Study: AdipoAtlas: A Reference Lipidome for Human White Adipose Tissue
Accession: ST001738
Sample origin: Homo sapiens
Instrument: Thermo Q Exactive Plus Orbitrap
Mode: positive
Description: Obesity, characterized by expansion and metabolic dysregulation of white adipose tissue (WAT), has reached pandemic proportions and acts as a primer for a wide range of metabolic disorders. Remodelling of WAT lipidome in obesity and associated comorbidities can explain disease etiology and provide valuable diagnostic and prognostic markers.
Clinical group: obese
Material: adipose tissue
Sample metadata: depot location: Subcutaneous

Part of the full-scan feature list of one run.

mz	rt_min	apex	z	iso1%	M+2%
158.027	15.04	1.3e7	-	-	-
216.085	15.05	8.8e6	-	-	-
429.373	15.10	9.1e6	1	34	5
100.076	15.10	7.0e6	-	-	-
216.085	15.13	8.9e6	-	-	-
385.346	15.14	5.4e7	1	28	-
100.076	15.23	6.9e6	-	-	-
158.027	15.26	1.4e7	1	6	-
144.982	15.38	9.4e6	-	-	-
689.559	15.49	9.2e6	-	-	-
158.027	15.51	1.4e7	-	-	-
158.027	15.62	1.4e7	-	-	-
144.982	15.63	8.9e6	-	-	-
216.085	15.67	9.5e6	-	-	-
158.027	15.68	1.5e7	-	-	-
780.553	15.70	1.4e7	1	49	-
144.982	15.75	9.2e6	-	-	-
431.388	15.82	1.3e7	-	-	-
158.027	15.84	1.4e7	-	-	-
430.381	15.86	2.7e7	-	-	-
559.433	15.86	6.2e6	-	-	-
429.373	15.89	1.2e7	-	-	-
431.388	15.92	3.8e7	1	30	5
165.091	15.92	9.0e6	1	10	-
554.478	15.92	8.0e6	-	-	-
757.556	15.93	6.4e6	1	25	-
144.982	15.95	9.2e6	-	-	-
216.085	15.97	1.0e7	-	-	-
100.076	15.99	7.8e6	-	-	-
756.553	16.09	1.4e7	-	-	-
570.547	16.09	1.3e7	1	34	6
744.553	16.09	8.6e6	1	41	11
369.351	16.09	1.4e7	1	29	4
536.503	16.15	1.1e7	1	37	7
184.073	16.15	1.1e7	-	-	-
216.085	16.19	8.3e6	-	-	-
703.574	16.23	2.9e8	1	43	10
725.556	16.23	5.8e7	1	42	9
806.568	16.23	4.1e7	1	51	13
764.558	16.23	2.3e7	1	49	11
158.027	16.26	1.4e7	1	6	5
216.085	16.26	9.8e6	-	-	-
144.982	16.34	8.3e6	-	-	-
738.646	16.36	3.7e7	1	45	12
760.628	16.36	6.5e6	1	45	-
706.537	16.37	3.1e7	1	42	10
144.982	16.40	7.0e6	-	-	-
216.085	16.41	8.5e6	-	-	-
216.085	16.46	8.8e6	-	-	-
729.590	16.49	1.5e7	1	42	-
754.535	16.49	1.0e7	1	46	8
732.553	16.53	1.6e8	1	43	10
782.569	16.56	1.9e8	1	49	-
100.076	16.56	7.4e6	-	-	-
144.982	16.59	6.7e6	-	-	-
808.584	16.60	3.7e7	1	50	-
804.550	16.60	1.4e7	1	48	9
158.027	16.62	1.4e7	1	7	-
144.982	16.62	6.9e6	-	-	-
216.085	16.64	9.0e6	-	-	-
556.530	16.72	1.7e7	1	36	7
158.027	16.74	1.3e7	-	-	-
144.982	16.74	6.2e6	-	-	-
790.573	16.77	9.1e6	-	-	-
758.569	16.78	4.5e8	1	47	12
216.085	16.81	8.7e6	-	-	-
784.584	16.83	7.3e7	1	47	12
705.590	16.83	1.1e7	1	45	10
780.550	16.84	2.5e7	1	48	-
144.982	16.85	6.2e6	-	-	-
158.027	16.86	1.4e7	-	-	-
144.982	16.88	6.3e6	-	-	-
216.085	16.89	9.4e6	-	-	-
158.027	16.90	1.5e7	1	8	-
100.076	16.92	7.1e6	-	-	-
144.982	16.97	7.1e6	-	-	-
216.085	17.04	9.4e6	-	-	-
775.594	17.07	1.5e7	1	44	11
556.493	17.07	9.3e6	-	-	-
690.542	17.07	8.4e6	-	-	-
521.456	17.08	6.2e6	1	35	8
663.453	17.11	7.4e7	1	45	10
680.479	17.11	1.3e7	1	44	12
100.076	17.11	6.9e6	-	-	-
216.085	17.13	9.4e6	-	-	-
753.613	17.15	2.4e8	1	44	10
100.076	17.15	6.7e6	-	-	-
752.606	17.16	1.5e7	-	-	-
720.553	17.16	7.7e6	1	42	11
766.574	17.17	1.5e8	1	48	12
792.589	17.17	3.2e7	1	48	14
716.558	17.17	1.6e7	1	47	-
746.569	17.17	9.6e6	1	47	-
216.085	17.22	8.9e6	-	-	-
788.555	17.25	1.1e7	1	48	13
216.085	17.29	8.7e6	-	-	-
582.509	17.33	9.2e6	1	37	9
216.085	17.35	9.0e6	-	-	-
144.982	17.36	6.7e6	-	-	-
794.605	17.41	2.2e7	1	50	13
724.527	17.41	1.9e7	1	45	11
608.524	17.41	8.8e6	1	38	-
750.542	17.41	7.7e6	1	40	11
100.076	17.41	7.4e6	-	-	-
158.027	17.43	1.5e7	1	8	-
742.574	17.46	9.7e7	1	47	11
768.589	17.46	3.8e7	1	49	12
764.555	17.49	1.0e7	-	-	-
144.982	17.49	7.3e6	-	-	-
538.519	17.53	6.8e6	-	-	-
158.027	17.54	1.5e7	-	-	-
216.085	17.54	1.0e7	-	-	-
144.982	17.62	7.3e6	-	-	-
590.511	17.64	9.9e6	1	38	-
770.606	17.68	1.1e7	-	-	-
834.600	17.68	9.4e6	1	50	15
568.530	17.68	9.3e6	1	36	9
550.519	17.68	8.9e6	1	37	9
158.027	17.69	1.5e7	1	7	-
744.590	17.73	2.3e7	1	44	11
771.609	17.73	6.0e6	1	26	5
731.605	17.78	3.4e7	1	44	-
216.085	17.80	9.1e6	-	-	-
216.085	17.82	9.6e6	-	-	-
734.569	17.83	1.1e8	1	45	-
158.027	17.83	1.5e7	-	-	-
184.073	17.86	6.8e6	-	-	-
736.575	17.88	1.1e7	-	-	-
760.584	17.89	4.7e8	1	47	12
782.566	17.89	2.0e7	1	47	10
757.621	17.97	9.8e6	1	45	13
810.600	17.99	8.3e7	1	50	13
832.581	18.04	6.4e6	1	49	11
144.982	18.10	6.0e6	-	-	-
158.027	18.19	1.5e7	-	-	-
216.085	18.19	1.0e7	-	-	-
144.982	18.25	6.7e6	-	-	-
786.600	18.26	1.7e8	1	48	13
808.582	18.26	2.1e7	1	50	-
216.085	18.30	9.9e6	-	-	-
144.982	18.33	7.7e6	-	-	-
216.085	18.34	1.0e7	-	-	-
563.464	18.37	1.1e7	1	35	7
523.472	18.39	1.8e7	1	34	7
589.480	18.39	3.5e7	1	38	7
549.488	18.39	3.4e7	1	41	8
558.509	18.39	1.5e7	1	34	8
158.027	18.40	1.4e7	1	8	-
584.525	18.44	5.7e7	1	39	7
216.085	18.45	9.9e6	-	-	-
158.027	18.47	1.6e7	-	-	-
144.982	18.54	7.4e6	-	-	-
744.589	18.55	4.8e7	1	48	11
812.615	18.55	1.8e7	1	51	14
766.571	18.55	5.8e6	1	48	7
719.577	18.60	1.5e7	-	-	-
718.574	18.63	3.4e7	-	-	-
794.605	18.63	1.5e7	1	48	-
216.085	18.66	1.1e7	-	-	-
575.503	18.67	1.9e7	1	42	9
641.511	18.68	2.3e7	1	41	-
610.540	18.69	7.5e7	1	41	8
615.495	18.69	4.4e7	1	41	9
636.556	18.69	4.1e7	1	42	8
144.982	18.69	6.6e6	-	-	-
601.518	18.70	6.7e6	-	-	-
752.558	18.71	9.8e6	1	48	12
144.982	18.72	7.1e6	-	-	-
158.027	18.79	1.5e7	-	-	-
216.085	18.79	1.0e7	-	-	-
746.606	18.82	1.5e7	1	47	11
144.982	18.82	7.7e6	-	-	-
720.590	18.82	6.7e6	1	45	11
770.605	18.90	1.1e7	1	48	-
216.085	18.91	1.0e7	-	-	-
158.027	18.94	1.7e7	-	-	-
100.076	19.03	7.2e6	-	-	-
811.668	19.04	2.3e7	1	51	13
833.650	19.04	7.7e6	1	50	13
158.027	19.09	1.5e7	-	-	-
216.085	19.09	1.1e7	-	-	-
759.637	19.20	2.5e7	1	50	11
788.616	19.24	7.4e7	1	48	13
762.600	19.24	1.0e7	1	45	12
810.597	19.24	9.5e6	-	-	-
785.652	19.25	2.0e7	1	48	-
158.027	19.30	1.6e7	-	-	-
144.982	19.47	7.7e6	-	-	-
100.076	19.51	7.3e6	-	-	-
144.982	19.53	7.3e6	-	-	-
158.027	19.55	1.6e7	1	7	-
144.982	19.60	6.8e6	-	-	-
643.527	19.60	2.4e7	1	44	14
606.544	19.60	2.0e7	1	40	9
603.534	19.61	2.4e7	1	41	11
342.299	19.61	6.4e6	1	19	-
612.556	19.62	1.6e8	1	40	8
577.519	19.62	9.0e7	1	39	8
638.571	19.62	7.5e7	1	44	11
641.581	19.62	6.5e7	1	39	8
